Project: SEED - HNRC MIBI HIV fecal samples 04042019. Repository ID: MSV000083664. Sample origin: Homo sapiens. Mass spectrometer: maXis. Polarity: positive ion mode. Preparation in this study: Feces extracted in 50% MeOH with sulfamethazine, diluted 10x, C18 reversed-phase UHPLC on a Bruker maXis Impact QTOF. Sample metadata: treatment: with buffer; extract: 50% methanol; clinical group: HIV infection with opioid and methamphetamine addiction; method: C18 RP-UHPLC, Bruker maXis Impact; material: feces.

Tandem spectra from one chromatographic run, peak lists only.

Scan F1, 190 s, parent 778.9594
# peak_mz|I
778.959|1.00
777.430|0.19
735.443|0.10
734.937|0.17
734.438|0.15
679.391|0.06
678.894|0.19
678.393|0.19
677.887|0.34
622.378|0.10
614.366|0.17
613.863|0.21
599.864|0.11
565.317|0.07
564.822|0.29
564.326|0.41
555.813|0.07
550.325|0.16
529.805|0.07
529.306|0.10
528.806|0.25
520.292|0.08
442.784|0.07
331.206|0.17
313.196|0.25
242.155|0.07
228.139|0.17
225.129|0.12
214.158|0.11
203.144|0.12
197.130|0.10
187.111|0.08
129.103|0.16
101.073|0.16
86.097|0.09
84.082|0.07

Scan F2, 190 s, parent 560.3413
# peak_mz|I
544.313|0.27
543.309|0.69
287.153|0.25
267.139|0.14
261.140|0.17
244.134|0.13
243.128|0.28
239.155|0.14
217.109|0.13
215.141|0.25
201.122|0.15
195.125|0.16
187.110|0.26
177.116|0.44
175.097|0.20
173.083|0.22
166.090|0.16
159.094|0.13
155.073|0.43
151.100|0.14
141.107|0.15
137.063|0.15
136.077|0.34
133.088|0.85
129.105|0.68
125.063|0.14
120.084|0.29
116.072|0.15
111.046|0.46
110.074|0.31
102.057|0.22
99.045|0.15
89.061|1.00
87.046|0.59
86.098|0.27
84.084|0.17

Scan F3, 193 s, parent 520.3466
# peak_mz|I
503.324|0.10
315.175|0.08
312.163|0.08
229.126|0.10
228.140|0.10
221.142|0.07
207.118|0.05
201.127|0.43
200.144|0.11
195.121|0.05
187.113|0.17
183.118|0.07
178.121|0.05
177.116|0.26
173.132|0.12
155.121|0.06
136.079|0.20
134.091|0.09
133.089|1.00
131.072|0.06
129.106|0.29
120.082|0.12
103.041|0.14
101.073|0.07
89.061|0.81
87.047|0.10
86.099|0.22
84.083|0.10
70.067|0.04

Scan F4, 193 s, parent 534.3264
# peak_mz|I
517.299|0.08
481.276|0.30
235.126|0.10
221.144|0.06
215.145|0.04
207.126|0.06
205.100|0.04
191.098|0.06
177.115|0.31
175.101|0.15
166.091|0.06
163.098|0.07
147.069|0.19
136.078|0.12
134.093|0.06
133.089|0.63
131.073|0.17
129.105|0.17
121.089|0.06
120.084|0.21
110.073|0.04
104.047|0.05
103.041|1.00
102.057|0.06
89.062|0.38
87.046|0.13
86.099|0.11
84.083|0.05

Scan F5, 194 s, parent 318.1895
# peak_mz|I
301.160|0.05
171.067|0.04
170.062|0.15
160.095|0.06
159.096|1.00
144.085|0.31
142.069|0.11
133.086|0.07
132.084|0.43
130.068|0.18
120.084|0.05
84.083|0.07

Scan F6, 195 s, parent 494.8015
# peak_mz|I
471.250|0.04
458.273|0.13
440.261|0.10
355.172|0.05
345.186|0.10
327.175|0.05
279.180|0.07
244.136|0.11
242.159|0.05
226.124|0.05
218.090|0.06
217.087|0.35
215.145|0.07
203.144|0.06
201.129|0.23
200.142|0.06
197.170|0.04
197.137|0.08
195.119|0.06
189.092|0.39
174.135|0.12
173.133|1.00
171.082|0.12
166.092|0.11
159.091|0.05
154.053|0.09
136.079|0.11
130.108|0.07
130.068|0.05
129.105|0.58
126.058|0.05
120.084|0.20
110.074|0.05
101.073|0.04
86.098|0.37
84.083|0.15

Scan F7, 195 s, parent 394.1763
# peak_mz|I
394.177|0.38
236.117|0.06
235.114|0.67
217.100|0.06
203.121|0.07
200.144|0.21
198.093|0.32
197.089|0.04
190.092|0.15
183.121|0.11
181.087|0.08
180.081|1.00
175.090|0.21
172.080|0.09
170.062|0.08
166.091|0.08
159.096|0.04
155.121|0.13
152.050|0.30
144.085|0.06
141.105|0.13
138.095|0.10
136.078|0.06
130.067|0.12
129.105|0.27
120.084|0.89
110.074|0.12
103.054|0.05
86.099|0.17
84.084|0.08

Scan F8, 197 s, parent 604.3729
# peak_mz|I
588.350|0.17
587.343|0.32
471.269|0.11
358.182|0.23
349.199|0.10
330.189|0.17
313.161|0.21
312.178|0.12
305.167|0.11
287.153|0.12
277.133|0.14
259.110|0.55
243.137|0.15
230.124|0.10
229.162|0.16
229.124|0.20
214.128|0.10
202.090|0.14
201.129|0.21
199.100|0.11
186.131|0.18
177.118|0.27
173.086|0.16
169.105|0.11
156.080|0.15
155.074|0.35
136.080|0.20
133.089|1.00
129.105|0.18
120.084|0.21
111.047|0.18
99.046|0.24
89.061|0.33
87.046|0.32
86.098|0.22
70.067|0.16

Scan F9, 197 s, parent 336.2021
# peak_mz|I
170.066|0.06
168.106|0.24
166.092|0.28
150.099|0.14
143.121|1.00
142.090|0.09
136.080|0.08
131.054|0.08
124.077|0.08
122.099|0.08
120.084|0.92
87.101|0.05
86.099|0.57
84.084|0.14

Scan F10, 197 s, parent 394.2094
# peak_mz|I
235.114|0.37
205.108|0.05
191.109|0.06
190.090|0.10
188.081|0.05
181.087|0.05
180.082|0.06
175.089|0.07
166.091|0.06
159.098|0.10
152.047|0.07
130.068|0.12
129.106|0.23
127.090|0.07
121.088|0.09
120.084|1.00
103.057|0.08
86.098|0.07
84.084|0.19

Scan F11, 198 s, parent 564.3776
# peak_mz|I
548.353|0.06
547.352|0.15
221.144|0.07
178.122|0.04
177.117|0.38
134.093|0.06
133.090|1.00
131.073|0.04
90.065|0.04
89.062|0.74
87.047|0.06

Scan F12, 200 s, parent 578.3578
# peak_mz|I
578.352|0.08
561.334|0.16
525.310|0.24
258.119|0.05
251.154|0.07
235.122|0.09
233.170|0.07
233.104|0.05
229.164|0.06
219.153|0.06
207.126|0.05
201.133|0.08
191.098|0.13
187.113|0.05
186.130|0.06
183.121|0.05
178.118|0.06
177.117|0.34
175.102|0.10
173.133|0.17
147.070|0.17
136.078|0.15
133.090|0.86
131.074|0.22
130.068|0.06
129.107|0.27
121.089|0.10
120.083|0.23
110.074|0.07
104.045|0.11
103.042|1.00
89.063|0.56
87.047|0.20
86.098|0.18
84.082|0.07
70.068|0.06
